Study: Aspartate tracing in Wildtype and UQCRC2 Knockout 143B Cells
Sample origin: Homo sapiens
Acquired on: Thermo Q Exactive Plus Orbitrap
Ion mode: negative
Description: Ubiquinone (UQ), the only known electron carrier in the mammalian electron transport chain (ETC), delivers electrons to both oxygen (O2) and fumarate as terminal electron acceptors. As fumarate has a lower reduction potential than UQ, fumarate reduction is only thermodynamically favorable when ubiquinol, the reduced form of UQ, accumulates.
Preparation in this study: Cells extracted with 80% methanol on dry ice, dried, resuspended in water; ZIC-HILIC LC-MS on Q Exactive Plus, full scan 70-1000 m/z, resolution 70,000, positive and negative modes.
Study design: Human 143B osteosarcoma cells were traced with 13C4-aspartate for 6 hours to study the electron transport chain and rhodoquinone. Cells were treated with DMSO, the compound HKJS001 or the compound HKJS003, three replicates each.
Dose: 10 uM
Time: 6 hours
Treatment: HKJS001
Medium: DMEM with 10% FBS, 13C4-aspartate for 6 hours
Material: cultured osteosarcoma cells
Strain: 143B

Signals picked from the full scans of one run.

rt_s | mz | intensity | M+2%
6 | 94.979 | 7.1e5 | -
8 | 123.044 | 7.8e5 | -
12 | 123.044 | 8.2e5 | -
14 | 93.033 | 6.0e6 | -
14 | 101.059 | 5.6e5 | -
14 | 130.086 | 4.2e5 | -
15 | 87.044 | 3.2e5 | -
15 | 129.054 | 3.1e5 | -
18 | 94.979 | 7.1e5 | -
20 | 141.091 | 3.0e5 | -
21 | 101.059 | 5.2e5 | -
23 | 93.033 | 5.7e6 | -
25 | 89.023 | 2.7e5 | -
30 | 101.059 | 5.0e5 | -
30 | 94.036 | 3.8e5 | -
34 | 94.979 | 6.7e5 | -
34 | 135.944 | 2.7e5 | -
40 | 106.040 | 5.1e5 | -
40 | 76.969 | 3.0e5 | -
41 | 93.033 | 5.2e6 | -
41 | 94.979 | 6.7e5 | -
41 | 91.021 | 2.9e5 | -
44 | 130.086 | 4.0e5 | -
50 | 94.979 | 6.6e5 | -
52 | 93.033 | 5.0e6 | -
52 | 89.023 | 3.0e5 | -
52 | 87.044 | 2.4e5 | -
53 | 130.086 | 3.8e5 | -
55 | 101.059 | 4.5e5 | -
58 | 94.979 | 6.7e5 | -
58 | 141.091 | 2.6e5 | -
58 | 101.023 | 2.5e5 | -
63 | 93.033 | 4.9e6 | -
63 | 89.023 | 2.9e5 | -
65 | 106.040 | 6.5e5 | -
65 | 130.086 | 4.2e5 | -
68 | 94.979 | 6.3e5 | -
69 | 128.034 | 3.8e5 | -
75 | 93.033 | 4.7e6 | -
77 | 106.040 | 4.5e5 | -
77 | 130.086 | 3.9e5 | -
79 | 128.034 | 3.7e5 | -
82 | 93.033 | 4.4e6 | -
85 | 885.550 | 1.2e6 | 21
85 | 883.534 | 5.5e5 | -
85 | 747.518 | 3.5e5 | -
85 | 836.543 | 2.7e5 | -
85 | 857.519 | 2.6e5 | -
85 | 834.529 | 2.4e5 | -
85 | 835.533 | 2.4e5 | -
86 | 473.282 | 3.7e6 | 5
87 | 485.282 | 6.2e6 | 6
87 | 748.527 | 2.9e5 | -
87 | 339.199 | 2.3e6 | 4
87 | 421.226 | 3.9e5 | -
87 | 536.504 | 3.8e5 | -
88 | 764.523 | 3.4e5 | -
88 | 722.513 | 3.0e5 | 11
88 | 866.555 | 2.9e5 | -
90 | 325.184 | 3.9e6 | 4
90 | 868.571 | 4.8e5 | -
90 | 766.538 | 4.7e5 | -
90 | 842.555 | 4.1e5 | -
92 | 374.244 | 6.9e5 | -
92 | 792.539 | 6.6e5 | -
92 | 818.556 | 5.6e5 | -
92 | 844.570 | 3.8e5 | -
92 | 870.586 | 3.3e5 | -
94 | 846.586 | 6.6e5 | -
94 | 311.168 | 4.5e6 | 2
95 | 265.148 | 5.2e5 | 6
95 | 763.561 | 3.7e5 | 25
96 | 297.152 | 2.1e6 | 5
97 | 820.571 | 2.0e6 | 15
97 | 794.554 | 4.9e5 | -
98 | 94.036 | 3.5e5 | -
98 | 265.181 | 2.7e5 | -
100 | 269.131 | 3.4e5 | -
103 | 227.201 | 4.8e6 | -
105 | 806.591 | 2.6e5 | -
107 | 93.033 | 4.5e6 | -
107 | 269.139 | 4.8e5 | -
107 | 130.086 | 3.9e5 | -
107 | 128.034 | 3.6e5 | -
107 | 129.054 | 3.2e5 | -
107 | 848.600 | 2.6e5 | 17
110 | 171.138 | 8.2e5 | -
111 | 123.044 | 8.8e5 | -
111 | 89.023 | 2.8e5 | -
113 | 121.028 | 9.3e5 | -
114 | 192.048 | 2.9e6 | 4
114 | 333.091 | 1.0e6 | 4
114 | 289.101 | 6.3e5 | 5
117 | 106.040 | 9.5e5 | -
117 | 123.044 | 7.8e5 | -
117 | 83.024 | 3.0e5 | -
117 | 107.035 | 2.8e5 | -
118 | 143.106 | 2.1e6 | -
120 | 179.988 | 8.9e5 | -
121 | 242.176 | 3.1e5 | -
124 | 130.086 | 3.6e5 | -
127 | 93.033 | 4.3e6 | -
129 | 94.979 | 6.0e5 | -
129 | 285.126 | 8.3e5 | 2
130 | 207.011 | 3.5e5 | -
132 | 129.054 | 1.6e6 | -
132 | 236.092 | 3.3e5 | -
132 | 526.165 | 2.7e5 | -
133 | 202.107 | 4.3e5 | -
133 | 128.034 | 4.1e5 | -
137 | 128.034 | 3.9e5 | -
137 | 116.927 | 2.8e5 | -
142 | 94.979 | 5.8e5 | -
146 | 94.979 | 6.0e5 | -
148 | 106.040 | 5.1e5 | -
152 | 93.033 | 4.2e6 | -
152 | 123.044 | 9.1e5 | -
152 | 91.021 | 3.1e5 | -
152 | 101.023 | 2.5e5 | -
153 | 94.979 | 5.7e5 | -
153 | 128.034 | 4.1e5 | -
158 | 130.086 | 3.6e5 | -
159 | 94.979 | 5.8e5 | -
161 | 129.054 | 3.2e5 | -
161 | 89.023 | 2.8e5 | -
162 | 93.033 | 4.1e6 | -
162 | 106.040 | 4.5e5 | -
162 | 249.022 | 6.7e5 | -
165 | 115.039 | 2.6e5 | -
174 | 123.044 | 8.1e5 | -
175 | 93.033 | 4.2e6 | -
180 | 106.040 | 6.3e5 | -
180 | 129.054 | 2.8e5 | -
181 | 190.053 | 8.9e5 | -
183 | 130.086 | 3.7e5 | -
184 | 123.044 | 8.6e5 | -
187 | 106.040 | 1.1e6 | -
187 | 109.039 | 2.6e5 | -
187 | 107.035 | 2.5e5 | -
187 | 83.024 | 2.5e5 | -
187 | 121.039 | 2.4e5 | -
188 | 121.028 | 9.9e5 | -
190 | 94.979 | 5.8e5 | -
196 | 130.086 | 3.7e5 | -
196 | 353.048 | 3.1e5 | 6
197 | 123.044 | 8.2e5 | -
197 | 89.023 | 2.7e5 | -
199 | 129.054 | 3.2e5 | -
200 | 143.070 | 3.4e5 | -
200 | 91.021 | 2.7e5 | -
202 | 141.091 | 2.6e5 | -
205 | 130.086 | 3.2e5 | -
210 | 93.033 | 4.1e6 | -
210 | 94.979 | 5.9e5 | -
210 | 76.969 | 2.7e5 | -
212 | 130.086 | 3.7e5 | -
213 | 166.053 | 2.1e6 | -
213 | 94.979 | 5.6e5 | -
215 | 183.065 | 4.5e5 | -
215 | 143.070 | 3.3e5 | -
222 | 94.979 | 5.9e5 | -
222 | 129.054 | 3.0e5 | -
222 | 87.044 | 2.5e5 | -
222 | 141.091 | 2.4e5 | -
223 | 93.033 | 4.1e6 | -
223 | 89.023 | 2.9e5 | -
223 | 150.055 | 2.5e5 | -
225 | 123.044 | 8.5e5 | -
225 | 128.034 | 4.4e5 | -
226 | 168.065 | 6.1e5 | -
226 | 130.086 | 3.9e5 | -
226 | 116.927 | 2.8e5 | -
228 | 133.990 | 5.0e5 | -
231 | 94.979 | 5.9e5 | -
231 | 85.028 | 2.7e5 | -
232 | 133.990 | 4.6e5 | -
232 | 130.086 | 3.9e5 | -
234 | 106.040 | 8.2e5 | -
234 | 107.035 | 2.9e5 | -
238 | 93.033 | 4.0e6 | -
240 | 94.979 | 5.9e5 | -
242 | 130.086 | 3.4e5 | -
244 | 123.044 | 8.6e5 | -
245 | 94.979 | 5.9e5 | -
245 | 128.034 | 4.1e5 | -
253 | 106.040 | 4.9e5 | -
254 | 88.039 | 3.5e5 | -
257 | 93.033 | 3.9e6 | -
260 | 94.979 | 6.1e5 | -
260 | 128.034 | 3.7e5 | -
261 | 146.081 | 3.3e5 | -
263 | 143.106 | 1.6e6 | -
263 | 121.028 | 9.5e5 | -
263 | 88.039 | 5.7e5 | -
264 | 130.086 | 3.2e5 | -
264 | 89.023 | 2.6e5 | -
266 | 129.054 | 2.8e5 | -
269 | 121.028 | 8.8e5 | -
270 | 94.979 | 5.8e5 | -
273 | 143.070 | 3.3e5 | -
